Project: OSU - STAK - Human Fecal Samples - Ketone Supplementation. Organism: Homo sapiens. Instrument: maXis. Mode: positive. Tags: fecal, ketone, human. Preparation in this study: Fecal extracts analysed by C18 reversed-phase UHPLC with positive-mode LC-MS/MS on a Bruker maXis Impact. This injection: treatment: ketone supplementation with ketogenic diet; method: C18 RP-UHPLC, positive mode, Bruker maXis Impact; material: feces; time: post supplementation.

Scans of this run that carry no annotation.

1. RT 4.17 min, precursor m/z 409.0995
344.1462 999
409.0984 170
316.1155 120
345.1493 116
284.1245 94
177.0553 63
231.1032 59
238.1073 52
283.1117 43
348.0869 42
130.0857 41
285.1343 36
219.0866 33
84.0819 33
268.0877 33
126.0899 33
299.1132 33
255.0946 32
147.0404 32
322.1052 32
180.0999 31

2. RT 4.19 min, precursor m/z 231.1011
85.0776 999
227.0908 581
136.0504 468
154.0593 314
226.0843 283
228.0980 228
213.0753 224
225.0764 213
166.0949 163
217.1066 154
158.0672 120
86.0820 117
212.0708 109
184.0847 95
186.0677 94
211.0643 88
96.0681 69
170.0700 68
172.0497 68
224.0821 67
137.0548 65
214.0835 56
227.1276 56
131.0534 55
145.0394 51
201.0877 49
229.1062 49
170.0466 48
117.0452 46
210.0660 45

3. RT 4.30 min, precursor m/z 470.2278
345.1434 999
346.1452 229
180.1000 151
347.1545 53
327.1365 33

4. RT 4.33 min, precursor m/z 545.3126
421.2353 999
422.2403 527
297.1577 449
298.1630 395
545.3115 351
419.2175 296
271.1436 295
420.2292 249
180.1011 144
272.1491 121
406.2108 115
423.2472 115
543.2920 71
404.1985 70
418.2110 56
126.0917 44
327.1651 41
377.1305 39
166.0851 39
405.2008 37
299.1763 36
407.2146 31
303.1750 31

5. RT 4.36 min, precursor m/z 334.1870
149.0592 999
105.0339 214
302.1607 175
243.1488 123
257.1635 121
97.0668 107
245.1293 86
164.0723 77
150.0651 61
131.0713 61
119.0834 60
227.1184 59
260.1494 57
105.0712 57
287.1386 55
99.0471 51
166.0844 47
108.0798 44
301.1477 40
169.0837 40
180.0984 39
115.0762 37
137.0968 37
257.1237 37
290.1976 35
229.1289 34
255.1472 34

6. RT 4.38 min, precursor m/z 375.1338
344.1464 999
283.1167 231
163.0373 212
345.1515 159
316.1163 149
311.1444 70
299.1104 61
284.1291 57
174.0538 55
192.0628 52
219.1337 48
149.0599 48
137.0588 47
162.0293 47
193.0654 45
256.0912 43
164.0367 42
312.1491 42
71.0623 41
166.0917 41
255.1298 40
315.0828 40
173.1291 40
124.0458 39
167.1420 39
123.0443 38
360.1297 38
331.0797 37
297.0724 37
180.1026 35
151.0380 34
287.1133 33
222.0992 33
67.0554 31
123.0806 31
133.0996 31

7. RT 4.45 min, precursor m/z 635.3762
329.1817 999
345.1456 382
180.1006 360
327.1678 234
330.1870 212
343.1635 176
166.0845 149
295.1451 143
344.1795 130
421.2335 114
229.1535 106
303.1649 104
330.1461 99
271.1429 96
510.1444 96
346.1553 91
301.1553 83
365.1413 82
269.1267 80
327.1390 77
315.1647 73
169.0816 72
347.1580 70
168.1036 69
209.0966 69
420.2212 66
422.2423 64
192.1043 63
589.3024 61
289.1198 60
311.1500 57
406.2112 55
633.3335 55
123.0410 55
177.0484 54
70.0688 54

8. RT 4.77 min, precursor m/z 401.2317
398.3412 999
399.3446 566
180.1015 134
166.0861 92
387.2131 45

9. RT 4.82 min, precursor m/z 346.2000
300.1942 999
257.1390 221
230.1149 204
301.1986 200
258.1461 176
254.1895 175
282.1826 89
206.1152 75
204.1017 65
188.0686 63
272.1945 63
346.1984 62
240.1380 56
231.1209 56
232.1351 54
244.1294 54
302.1990 43
241.1395 41
180.1009 39
283.1866 36
304.1554 34
218.1151 32
239.1295 30
202.1190 30
216.1340 30

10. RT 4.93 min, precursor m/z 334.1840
149.0598 999
105.0353 316
150.0627 150
97.0656 101
123.0817 101
95.0862 89
169.0856 70
121.1022 54

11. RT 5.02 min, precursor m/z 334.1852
149.0594 999
105.0345 179
150.0621 116
123.0799 69
109.0656 49
149.0889 45
120.0855 37
101.0595 36

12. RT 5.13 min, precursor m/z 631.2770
462.2012 999
345.1429 490
285.1591 390
463.2065 338
180.1017 330
297.1235 272
283.1071 244
311.1372 216
444.1908 198
195.0868 173
279.1110 172
347.1594 119
253.1316 107
286.1643 106
510.2337 105
347.1237 101
164.0697 87
237.1079 87
123.0797 83
446.1662 83
418.2150 80
335.1590 77
445.1944 77
181.1020 77
123.0407 69
269.1328 69
299.1362 64
312.1374 60
348.1548 54
166.0876 52
113.0572 51
255.1204 51
120.0848 50
241.0991 50
295.1472 49
298.1299 49

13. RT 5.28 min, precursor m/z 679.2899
180.1009 999
303.1688 614
377.1268 492
304.1714 130
378.1292 102
181.1042 101
124.0760 63

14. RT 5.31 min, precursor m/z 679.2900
180.1010 999
303.1696 499
377.1274 462
181.1043 113
304.1720 105
378.1300 94
124.0762 49

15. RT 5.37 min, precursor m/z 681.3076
180.1013 999
377.1276 469
181.1046 118
378.1306 100
305.1856 38

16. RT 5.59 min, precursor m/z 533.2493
377.1255 999
299.1378 579
180.1020 453
378.1262 204
300.1425 191
303.1722 156
166.0850 152
464.2187 132
459.1801 116
344.1502 115
137.0569 105
123.0793 94
297.1221 90
123.0412 88
181.1064 70
124.0762 68
379.1577 64
531.2788 61
379.1268 60
193.0824 53
95.0843 51
197.0755 50
411.1935 48
159.1148 47
461.1798 45
429.2006 43
137.0974 43
181.0820 42
331.0893 42
345.1527 42
287.1379 42
460.1832 42
244.1343 41
465.2040 40
240.1261 38
249.1070 37

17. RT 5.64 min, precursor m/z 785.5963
357.2779 999
358.2817 258
339.2674 139
375.2882 87
359.2838 35
340.2694 35

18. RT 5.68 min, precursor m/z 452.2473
413.2656 999
414.2682 174
309.2558 126
355.2614 109
373.2722 68
310.2568 46
431.2761 45
145.1012 39
195.0858 34
415.2758 34
447.2409 31

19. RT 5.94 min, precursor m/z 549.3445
180.1012 999
136.1121 439
259.1801 341
303.1690 170
299.1742 118
124.0751 98
426.2761 97
181.1042 70
300.1793 65
424.2616 45
260.1848 41
547.3605 36
123.0811 36
301.1906 31

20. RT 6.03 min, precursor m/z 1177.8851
357.2773 999
358.2807 244
375.2878 168
785.5914 100
786.5952 55
339.2666 46
376.2911 44
359.2840 32

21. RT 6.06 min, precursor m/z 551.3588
180.1010 999
136.1117 267
259.1804 215
300.1786 122
426.2728 114
181.1036 86
195.0871 54
549.3445 53
123.0407 50
260.1791 48
301.1861 46
299.1750 41
305.1857 40
235.1670 34
126.0923 32
357.2757 31

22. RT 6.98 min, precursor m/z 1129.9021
359.2936 999
360.2966 259
341.2836 135
323.2717 38
361.3015 38
249.1828 36
209.1522 36
169.1220 32
149.1306 31

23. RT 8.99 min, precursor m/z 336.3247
336.3259 999
277.1396 147
97.0648 122
280.2588 115
95.0863 109
277.1788 102
98.0608 95
149.1284 85
109.0637 74
334.2136 73
279.1595 71
151.1479 61
97.1030 60
154.1244 58
123.1187 55
164.0790 54
209.0729 53
161.1343 51
179.1004 50
60.0498 47
121.0604 46
191.0637 46
125.0596 45
168.1396 45
249.1065 42
275.1295 42
81.0706 40

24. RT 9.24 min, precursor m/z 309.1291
307.1511 999
181.0822 907
309.1267 684
179.0671 673
123.0807 588
221.1135 553
121.0628 507
207.0980 383
109.1017 369
237.1122 354
139.0784 351
105.0724 344
116.1055 337
137.0936 298
141.0904 283
307.1097 276
256.2648 273

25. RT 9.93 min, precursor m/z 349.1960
349.1928 999
293.1350 532
347.2181 512
291.1191 453
291.1534 388
235.0928 377
121.1008 363
123.0803 327
181.0804 320
347.1833 302
195.0979 266
193.0835 250
169.0836 244
113.0630 241
123.0409 232
347.2556 232
139.1103 203
304.2646 196
109.1012 189
109.0623 183
97.0660 178
233.1147 174

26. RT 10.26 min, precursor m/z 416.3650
151.0746 999
416.3644 315
150.0664 259
191.1049 192
152.0811 148
177.0889 79
123.0408 77
163.0751 52
153.0877 51
122.0736 49
119.0864 47
164.0811 45
209.0795 45
109.1025 40
205.1213 39
135.0818 37
192.1072 32
181.0818 32

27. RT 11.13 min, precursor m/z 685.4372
685.4370 999
123.0411 36
137.0575 26
385.1812 24
683.5945 21
329.1567 21
197.0776 18
255.1191 17
341.1548 15
195.0966 15
237.1077 15
193.0831 15
209.0780 15
313.1600 14
369.1837 13
381.1885 13
181.0818 12
267.1198 11
683.3503 11
253.1066 11
311.1459 11
367.1673 10
295.1469 10
121.0630 10
179.0672 10
355.1708 9
251.1231 9
325.1607 9
183.0607 9
239.0889 9
253.1391 9
369.1506 9
223.0934 8
327.1401 8
181.0460 8
151.0727 7

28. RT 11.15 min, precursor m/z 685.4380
685.4370 999
137.0572 18
123.0424 17
255.1199 17
683.5894 14
195.0976 11
193.0831 11
237.1100 9
197.0748 9
385.1839 9
329.1543 8
181.0829 8
311.1427 8
313.1601 8
309.1653 8
369.1886 7
223.0952 7
177.0906 7
209.0768 7
325.1633 7
267.1185 7
381.1866 6
271.1146 6
341.1537 6
121.0627 6
183.0638 6
211.0930 6
251.1247 5
683.3720 5
323.1487 5
253.1387 5

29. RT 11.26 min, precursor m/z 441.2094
123.0409 999
255.1193 562
237.1100 452
251.1239 437
121.0624 398
209.0782 396
237.1454 325
183.0620 315
181.0814 307
193.0835 307
137.0568 300
267.1216 290
195.0991 289
197.0766 286
439.2311 260
223.0915 248
311.1438 212
439.1988 185
221.1129 172
163.0743 157
165.0516 155
219.0992 152
179.0679 146
179.1044 144
193.1192 141
205.0882 141
441.2079 137
164.0786 133
353.1931 133
251.0878 122
177.0902 119
309.1318 118
235.1290 115
309.1633 115
277.1407 111
225.0724 109

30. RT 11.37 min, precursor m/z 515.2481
123.0416 999
181.0840 588
255.1208 585
237.1105 462
137.0563 422
195.0968 385
223.0930 356
197.0764 350
267.1192 342
209.0774 263
295.1503 245
269.1338 243
121.0633 243
251.1231 234
183.0618 230
74.0991 230
179.0669 222
513.2706 221
311.1489 216
193.0827 205
293.1738 204
165.0517 200
211.0929 198
235.1274 188
383.2057 179
385.1807 177
325.1589 177
253.1038 161
221.1167 159
179.1042 159
177.0879 152
139.0721 149
253.1411 149
329.1582 142
323.1449 140
387.2004 139

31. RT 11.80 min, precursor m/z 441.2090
123.0417 999
255.1180 522
209.0754 366
193.0827 350
237.1088 340
137.0569 330
181.0829 319
251.1263 270
237.1432 255
183.0603 245
223.0941 225
197.0757 225
195.0976 217
179.0667 190
121.0626 189
253.1396 182
177.0888 165
311.1445 165
439.2273 158
267.1205 157
235.1295 155
253.1040 152
74.0988 146
313.1612 146
165.0517 141
277.1405 130
309.1296 128
283.1154 123
211.0902 121
221.1142 117
309.1610 117
179.1057 116
381.1860 115
125.0211 114
153.0522 100
293.1363 99

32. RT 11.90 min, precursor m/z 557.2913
123.0415 999
181.0828 726
195.0971 493
197.0771 419
237.1079 403
137.0582 387
311.1475 351
295.1515 313
255.1212 299
209.0774 289
211.0909 273
183.0614 268
223.0927 267
235.1272 255
193.0833 250
251.1252 250
253.1380 245
557.2985 235
239.1253 224
283.1127 216
309.1697 209
555.2827 209
179.0692 206
313.1599 200
253.1041 200
325.1574 196
267.1179 174
179.1009 152
353.1555 146
427.2285 144
138.0654 138
295.1200 136
297.1289 136
281.1393 135
309.1322 132
153.0513 130

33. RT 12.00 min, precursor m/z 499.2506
123.0411 999
181.0834 801
237.1080 589
137.0562 535
255.1195 423
195.0990 396
223.0908 371
295.1478 324
309.1638 287
251.1267 280
253.1404 273
74.0986 266
197.0766 252
369.1849 249
193.0831 238
177.0853 236
311.1454 233
121.0627 227
267.1199 227
325.1595 220
209.0767 203
497.2699 194
183.0595 190
293.1350 190
283.1159 187
239.0865 174
165.0523 167
221.1141 167
163.0732 165
269.1337 163
125.0219 159
253.1024 159
293.1723 152
211.0930 149
365.1895 146
193.1172 146

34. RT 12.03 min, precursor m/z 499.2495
123.0407 999
181.0823 690
74.0983 439
295.1527 423
255.1192 415
237.1074 379
137.0556 366
193.0822 366
195.0972 346
209.0764 337
253.1039 331
497.2729 281
197.0779 279
497.2347 271
223.0924 266
183.0592 252
179.1061 219
221.1122 216
177.0885 208
251.1232 206
499.2507 201
121.0617 195
235.1293 182
367.1732 177
179.0664 177
267.1207 175
309.1699 171
369.1899 169
165.0515 165
239.0853 160
269.1356 151
279.1182 138
293.1350 137
237.1443 136
125.0184 132
163.0704 122

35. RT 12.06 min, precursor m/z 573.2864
123.0408 999
181.0810 765
195.0973 572
255.1185 491
197.0785 469
137.0563 435
237.1076 431
209.0770 422
329.1558 404
267.1168 334
311.1413 326
313.1617 315
223.0942 302
211.0947 280
295.1499 277
253.1390 270
571.2709 267
251.1238 264
327.1395 262
573.2858 262
183.0604 252
179.0664 241
571.3039 228
309.1661 217
283.1124 215
121.0616 204
235.1274 201
193.0832 195
138.0626 169
163.0728 167
293.1371 157
383.2053 155
139.0726 154
297.1301 154
443.2246 152
239.1216 150
